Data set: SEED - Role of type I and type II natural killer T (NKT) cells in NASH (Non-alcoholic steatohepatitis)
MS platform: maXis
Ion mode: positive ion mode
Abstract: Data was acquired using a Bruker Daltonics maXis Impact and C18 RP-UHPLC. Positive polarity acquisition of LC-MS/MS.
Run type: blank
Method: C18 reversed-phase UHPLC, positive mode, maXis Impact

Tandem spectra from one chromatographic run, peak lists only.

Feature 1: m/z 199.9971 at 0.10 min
strong (>30%): 174.9751 176.9806
medium (5-30%): 138.9642 140.9592 148.9773 150.9772 156.9704 158.9694 192.9879 194.9919 199.9950
weak (<5%): 107.9514 160.9711 168.9644 196.9859

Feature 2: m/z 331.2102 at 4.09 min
strong (>30%): 331.2100
medium (5-30%): 329.1956
weak (<5%): 269.9212 290.8988

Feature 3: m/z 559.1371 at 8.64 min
strong (>30%): 559.1380
medium (5-30%): 223.0649 225.0682 285.0179 287.0204 299.0710 300.0727 357.0750 358.0796 360.8545
weak (<5%): 158.9674 240.9195 373.1043

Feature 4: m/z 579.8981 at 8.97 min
strong (>30%): 87.0453
medium (5-30%): 475.2885 559.3748

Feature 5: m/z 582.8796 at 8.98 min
strong (>30%): 582.8776
medium (5-30%): 87.0446 530.8520 559.3750 559.8743

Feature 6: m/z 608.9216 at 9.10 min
strong (>30%): 87.0456
medium (5-30%): 203.1352 341.1993 588.4023 588.8922 589.4017

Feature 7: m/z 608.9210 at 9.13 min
strong (>30%): 87.0465
medium (5-30%): 88.0501 175.1353 203.1315 262.1741 359.2126 417.2495 588.3981 588.9056

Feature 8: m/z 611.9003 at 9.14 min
strong (>30%): 611.9017
medium (5-30%): 87.0464 588.3980 588.9010
weak (<5%): 200.9550 203.1305 261.1730 341.1990 359.2198 362.8344 475.2933 589.3949

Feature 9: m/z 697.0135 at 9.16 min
strong (>30%): 117.0931 233.1803

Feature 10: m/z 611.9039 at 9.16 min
strong (>30%): 611.9034
medium (5-30%): 87.0456 588.3978 588.8952
weak (<5%): 81.0328 145.0924 359.2116 362.8383 533.3378

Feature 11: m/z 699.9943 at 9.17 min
strong (>30%): 699.9889
medium (5-30%): 117.0944 175.1388 226.9561 698.4660

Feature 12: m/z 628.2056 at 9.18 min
strong (>30%): 223.0686 285.0155 299.0677 355.0773 356.0764
medium (5-30%): 73.0489 91.0596 167.0586 224.0688 225.0475 281.0565 286.0158 297.0880 300.0667 301.0634 303.0264 357.0742 359.0373 360.0356 371.1084 372.1079 373.0938 429.0977
weak (<5%): 287.0121 341.0226 358.0771 361.0364
